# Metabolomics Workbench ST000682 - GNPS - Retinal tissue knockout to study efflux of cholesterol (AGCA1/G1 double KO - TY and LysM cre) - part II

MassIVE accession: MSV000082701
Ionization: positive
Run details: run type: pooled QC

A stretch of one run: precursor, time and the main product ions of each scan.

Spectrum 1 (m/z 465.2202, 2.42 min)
```
220.1232 <51>
223.1513 <22>
235.1476 <100>
279.0974 <20>
331.1456 <83>
337.2200 <25>
366.2680 <30>
367.2668 <20>
384.3484 <30>
440.3369 <21>
```

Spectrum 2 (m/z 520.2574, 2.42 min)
```
133.0850 <8>
177.1135 <8>
239.1483 <3>
283.1750 <70>
377.0909 <7>
433.1493 <5>
479.3948 <19>
492.3433 <10>
496.4217 <100>
503.2303 <7>
```

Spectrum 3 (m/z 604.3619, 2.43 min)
```
283.1749 <31>
377.0910 <22>
411.1829 <10>
433.1508 <12>
479.3945 <17>
492.3447 <11>
496.4196 <100>
503.2362 <16>
531.2739 <92>
531.3885 <10>
```

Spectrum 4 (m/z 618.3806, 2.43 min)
```
88.1132 <20>
283.1742 <20>
397.2050 <7>
479.3924 <14>
492.3492 <8>
496.4197 <70>
503.2340 <9>
531.2752 <66>
604.3162 <100>
618.3772 <54>
```

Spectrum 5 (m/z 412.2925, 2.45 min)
```
59.0619 <22>
149.0229 <100>
167.0319 <26>
299.1603 <18>
391.2922 <44>
395.2631 <19>
399.2285 <17>
399.3086 <28>
399.3274 <17>
412.2891 <28>
```

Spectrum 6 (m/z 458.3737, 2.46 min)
```
195.1200 <3>
239.1493 <45>
411.1676 <5>
435.3672 <39>
452.3912 <100>
455.9260 <3>
```

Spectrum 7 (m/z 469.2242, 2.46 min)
```
239.1473 <7>
435.3680 <7>
452.3932 <20>
457.3502 <100>
458.3525 <54>
469.2277 <2>
```

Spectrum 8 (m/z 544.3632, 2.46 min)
```
239.1499 <5>
364.1765 <4>
433.1532 <5>
435.3643 <5>
452.3943 <16>
457.3485 <100>
458.3512 <53>
493.3478 <69>
493.4154 <10>
527.3395 <6>
```

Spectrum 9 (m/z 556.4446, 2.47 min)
```
433.1573 <6>
435.3689 <9>
452.3835 <8>
452.4016 <12>
457.3514 <100>
458.3531 <60>
493.3525 <75>
493.4251 <14>
527.3442 <15>
556.4422 <8>
```

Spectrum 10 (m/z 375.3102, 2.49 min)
```
149.0225 <47>
205.0844 <9>
299.2661 <3>
301.1415 <100>
313.1479 <2>
313.1724 <2>
357.3021 <23>
375.3047 <5>
```

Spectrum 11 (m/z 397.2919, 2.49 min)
```
119.0853 <20>
133.0641 <4>
149.0244 <17>
205.0907 <8>
301.1413 <100>
357.3031 <38>
375.2328 <5>
375.3109 <7>
375.3381 <3>
397.2924 <67>
```

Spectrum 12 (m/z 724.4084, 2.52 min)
```
88.1128 <18>
659.2947 <6>
695.3634 <64>
724.4128 <100>
```

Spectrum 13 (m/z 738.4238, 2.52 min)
```
102.0909 <3>
102.1281 <13>
581.2456 <4>
637.3081 <12>
659.2899 <3>
695.3613 <28>
724.4141 <100>
738.4211 <52>
```

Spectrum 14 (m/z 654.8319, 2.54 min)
```
337.0244 <4>
342.3742 <3>
393.0863 <4>
525.1791 <12>
526.1847 <4>
553.2589 <13>
581.2425 <44>
582.2466 <18>
637.3046 <100>
638.3093 <64>
```

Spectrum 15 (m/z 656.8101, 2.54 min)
```
393.0871 <8>
525.1809 <21>
526.1819 <9>
581.2428 <64>
582.2466 <30>
583.2477 <8>
637.3066 <100>
638.3116 <41>
639.3107 <28>
654.3303 <13>
```

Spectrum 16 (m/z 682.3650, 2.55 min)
```
525.1832 <6>
581.2447 <21>
582.2469 <6>
583.2491 <5>
637.3067 <49>
638.3127 <9>
639.3094 <15>
659.2861 <44>
675.2632 <100>
682.3651 <63>
```

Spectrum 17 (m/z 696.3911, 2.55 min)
```
59.0631 <70>
60.0657 <8>
525.1824 <8>
581.2435 <42>
637.3067 <100>
638.3088 <7>
639.3115 <10>
659.2864 <38>
675.2614 <74>
682.3637 <72>
```

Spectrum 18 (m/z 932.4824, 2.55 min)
```
279.1577 <3>
581.2407 <12>
637.3066 <100>
654.3318 <49>
675.2670 <3>
682.3586 <4>
696.3644 <77>
707.3594 <3>
932.4913 <9>
```

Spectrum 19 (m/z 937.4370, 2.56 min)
```
301.1418 <27>
581.2435 <15>
583.3890 <5>
637.3068 <100>
638.3101 <4>
654.3351 <34>
659.2885 <49>
696.3665 <37>
932.5048 <6>
937.4448 <56>
```

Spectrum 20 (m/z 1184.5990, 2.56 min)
```
301.1421 <4>
397.2024 <5>
531.2748 <100>
548.3016 <19>
637.3079 <15>
654.3318 <6>
659.2902 <14>
696.3629 <4>
937.4443 <13>
1184.6013 <53>
```

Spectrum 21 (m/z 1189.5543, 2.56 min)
```
397.2041 <5>
411.1816 <3>
531.2760 <100>
548.3008 <12>
553.2560 <62>
637.3048 <10>
659.2899 <4>
937.4394 <5>
1184.6062 <47>
1189.5529 <61>
```

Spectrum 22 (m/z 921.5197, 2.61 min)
```
161.0960 <13>
175.1476 <6>
193.1584 <5>
267.2117 <5>
285.2218 <100>
553.2554 <9>
637.3057 <13>
638.3095 <5>
659.2897 <6>
921.5110 <81>
```

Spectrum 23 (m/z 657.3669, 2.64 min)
```
527.1866 <3>
528.1884 <5>
581.2418 <7>
582.2435 <6>
583.2488 <10>
584.2518 <29>
637.3055 <17>
638.3091 <17>
639.3115 <4>
640.3143 <100>
```

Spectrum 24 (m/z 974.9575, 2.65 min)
```
581.2425 <12>
637.3054 <100>
638.3100 <22>
639.3118 <6>
654.3319 <23>
655.3354 <5>
657.3122 <7>
659.2880 <71>
660.2916 <33>
974.9598 <40>
```

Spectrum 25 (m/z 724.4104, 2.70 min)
```
88.1136 <14>
695.3604 <16>
722.1096 <1>
724.4121 <100>
```

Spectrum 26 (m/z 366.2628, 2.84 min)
```
88.1134 <100>
212.2375 <2>
298.2748 <13>
301.1416 <39>
341.0945 <4>
358.2952 <69>
358.3737 <16>
366.2669 <6>
```

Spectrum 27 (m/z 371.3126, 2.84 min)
```
59.0633 <15>
298.2763 <19>
301.1423 <47>
312.3012 <4>
341.0970 <7>
358.2954 <100>
358.3669 <18>
366.2104 <4>
366.2506 <4>
366.2682 <12>
```

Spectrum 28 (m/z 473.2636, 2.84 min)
```
59.0625 <20>
294.3160 <29>
301.1441 <19>
312.3275 <15>
358.2950 <56>
358.3698 <11>
366.2645 <12>
448.3224 <12>
466.3329 <100>
473.2678 <26>
```

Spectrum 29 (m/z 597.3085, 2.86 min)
```
59.0631 <17>
301.1417 <30>
358.2974 <2>
455.1403 <2>
466.3334 <4>
473.2672 <2>
538.3890 <16>
579.3002 <5>
579.3779 <1>
597.3115 <100>
```

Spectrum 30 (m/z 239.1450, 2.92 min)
```
84.0822 <13>
127.0580 <24>
127.0919 <13>
163.0810 <30>
175.1565 <13>
193.1515 <30>
211.1681 <17>
228.1635 <18>
228.2087 <38>
239.1460 <100>
```

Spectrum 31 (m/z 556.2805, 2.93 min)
```
149.0243 <11>
159.0802 <14>
253.1226 <3>
371.1035 <3>
391.2859 <6>
420.1909 <3>
537.4410 <7>
539.2567 <38>
554.2601 <100>
554.4614 <17>
```

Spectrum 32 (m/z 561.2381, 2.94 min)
```
159.0806 <17>
175.0157 <6>
371.1037 <4>
537.4353 <6>
539.2590 <65>
554.2615 <100>
554.4637 <16>
556.2721 <11>
556.4382 <6>
561.2381 <22>
```

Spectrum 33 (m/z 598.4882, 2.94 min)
```
59.0643 <7>
539.2562 <51>
554.2633 <72>
554.4705 <11>
556.2682 <10>
561.2388 <30>
569.2317 <100>
569.3906 <9>
569.4188 <9>
598.4963 <14>
```

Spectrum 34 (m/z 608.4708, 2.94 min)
```
309.2773 <76>
539.2587 <60>
554.2637 <80>
554.4600 <15>
561.2456 <30>
569.2331 <100>
591.4496 <15>
598.3254 <24>
598.4929 <19>
608.4724 <89>
```

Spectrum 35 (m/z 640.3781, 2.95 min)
```
309.2797 <100>
539.2595 <37>
554.2630 <73>
561.2365 <33>
569.2325 <80>
569.4014 <8>
591.4422 <17>
598.3165 <22>
598.4849 <14>
608.4786 <91>
```

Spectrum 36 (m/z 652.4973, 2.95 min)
```
309.2799 <100>
539.2581 <26>
554.2601 <52>
561.2407 <25>
569.2316 <77>
591.4535 <18>
598.3253 <20>
608.3954 <11>
608.4771 <81>
652.5015 <53>
```

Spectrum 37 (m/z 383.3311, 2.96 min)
```
59.0633 <3>
149.0212 <11>
157.1039 <2>
284.2345 <2>
284.2950 <100>
301.1416 <17>
351.2883 <2>
383.3323 <44>
```

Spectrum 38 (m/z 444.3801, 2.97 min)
```
59.0623 <60>
149.0230 <22>
195.1216 <21>
250.1807 <15>
284.2941 <100>
301.1424 <29>
383.3306 <79>
391.2965 <13>
391.3467 <18>
444.3754 <32>
```

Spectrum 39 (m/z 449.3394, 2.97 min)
```
59.0628 <76>
195.1214 <22>
250.1749 <21>
284.2935 <82>
301.1404 <45>
383.3320 <100>
391.3408 <12>
408.3318 <20>
444.3755 <32>
449.3411 <12>
```

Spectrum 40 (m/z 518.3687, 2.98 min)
```
159.0654 <79>
184.0734 <17>
284.2955 <51>
381.2990 <54>
383.3354 <63>
444.3651 <19>
449.3405 <18>
493.4161 <40>
510.3515 <37>
510.4369 <100>
```

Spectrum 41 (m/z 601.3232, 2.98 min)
```
71.0628 <32>
159.0666 <95>
284.2931 <48>
381.2999 <100>
383.3286 <33>
441.3228 <31>
444.3775 <32>
493.4076 <40>
510.4413 <53>
518.3643 <42>
```

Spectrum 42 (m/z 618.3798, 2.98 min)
```
88.1129 <98>
159.0656 <17>
284.2985 <13>
381.3029 <38>
383.3181 <11>
493.4119 <26>
510.3555 <18>
510.4354 <30>
601.4625 <12>
618.3794 <100>
```

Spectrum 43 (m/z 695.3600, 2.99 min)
```
59.0624 <18>
381.3038 <23>
435.1799 <9>
510.3557 <10>
510.4423 <16>
580.5358 <29>
618.3827 <78>
633.3549 <29>
633.3891 <59>
695.3631 <100>
```

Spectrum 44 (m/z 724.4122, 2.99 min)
```
88.1124 <10>
493.4120 <6>
510.3510 <5>
510.4314 <8>
580.5404 <36>
618.3782 <41>
633.3575 <16>
633.3928 <31>
695.3597 <100>
724.4080 <49>
```

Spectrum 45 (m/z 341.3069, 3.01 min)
```
59.0628 <100>
166.0766 <7>
227.1945 <5>
247.2438 <10>
265.2596 <7>
283.1745 <9>
283.2576 <9>
283.2774 <14>
305.2433 <56>
341.3098 <23>
```

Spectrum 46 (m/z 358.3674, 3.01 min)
```
247.2408 <21>
265.2479 <10>
283.2640 <18>
305.2452 <38>
341.0940 <83>
341.1895 <14>
341.2563 <12>
341.2839 <11>
341.3115 <39>
358.3691 <100>
```

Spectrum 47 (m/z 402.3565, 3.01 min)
```
269.2493 <25>
274.9727 <8>
283.2580 <9>
292.9929 <8>
305.1765 <8>
305.2423 <19>
341.0930 <54>
341.3094 <18>
358.3702 <100>
402.3559 <56>
```

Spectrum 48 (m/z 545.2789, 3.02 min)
```
119.0844 <11>
133.0643 <5>
183.0414 <6>
229.0004 <12>
263.1262 <10>
397.2008 <9>
411.1844 <7>
435.1686 <33>
531.2758 <100>
545.2810 <14>
```

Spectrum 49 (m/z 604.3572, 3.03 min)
```
397.2045 <3>
419.1861 <3>
435.1763 <8>
531.2776 <30>
545.2774 <2>
553.2552 <100>
587.3320 <3>
589.3268 <87>
589.3969 <2>
```

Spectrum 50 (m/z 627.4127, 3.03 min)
```
219.1745 <44>
419.1948 <4>
435.1664 <8>
531.2742 <28>
553.2568 <100>
587.3347 <5>
589.3246 <90>
604.3501 <12>
604.4282 <4>
627.4164 <19>
```

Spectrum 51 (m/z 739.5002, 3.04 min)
```
219.1747 <32>
435.1774 <4>
531.2776 <13>
553.2567 <57>
589.3298 <44>
613.2772 <5>
627.4234 <20>
669.3300 <17>
669.3597 <5>
739.5026 <100>
```

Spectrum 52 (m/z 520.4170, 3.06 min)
```
275.2549 <3>
276.2614 <9>
301.1406 <7>
309.2791 <29>
413.2686 <100>
413.3232 <13>
413.4504 <2>
503.3856 <3>
503.4055 <3>
520.4207 <13>
```

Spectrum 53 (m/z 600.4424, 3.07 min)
```
301.1417 <100>
309.2813 <7>
413.2679 <12>
413.3247 <3>
453.3613 <2>
520.4195 <4>
579.2963 <12>
579.3736 <3>
579.5436 <2>
```

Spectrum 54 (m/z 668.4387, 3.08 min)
```
59.0621 <7>
301.1421 <100>
413.2687 <14>
520.4280 <6>
579.2908 <18>
579.3594 <7>
600.3901 <6>
600.4519 <44>
600.5012 <8>
668.4415 <26>
```

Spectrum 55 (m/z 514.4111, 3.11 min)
```
171.0283 <12>
275.2571 <17>
367.2827 <100>
395.2646 <10>
395.3535 <7>
412.3016 <17>
412.4530 <91>
479.3746 <7>
497.3876 <12>
514.4124 <26>
```

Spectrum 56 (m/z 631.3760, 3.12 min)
```
59.0629 <19>
171.0288 <22>
367.2802 <100>
412.4531 <92>
479.3718 <16>
497.3837 <25>
514.2837 <17>
514.3962 <14>
514.4194 <28>
631.3763 <58>
```

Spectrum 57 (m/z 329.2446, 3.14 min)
```
301.1431 <32>
302.1476 <9>
327.0780 <5>
327.2891 <100>
329.2422 <23>
```

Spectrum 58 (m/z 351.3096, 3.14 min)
```
277.2719 <1>
301.1412 <9>
302.1443 <3>
302.3056 <1>
327.0811 <1>
327.2902 <29>
329.1956 <1>
329.2427 <14>
329.2944 <1>
351.3085 <100>
```

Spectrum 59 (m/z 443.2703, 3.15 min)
```
149.0240 <32>
323.2271 <19>
327.2200 <67>
341.2348 <100>
345.2289 <28>
351.3092 <68>
359.2452 <23>
383.2490 <32>
391.2819 <27>
443.2668 <91>
```

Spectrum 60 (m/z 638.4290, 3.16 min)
```
59.0627 <9>
219.1751 <4>
384.1859 <3>
597.4050 <6>
602.3583 <100>
618.3322 <73>
638.4301 <19>
```
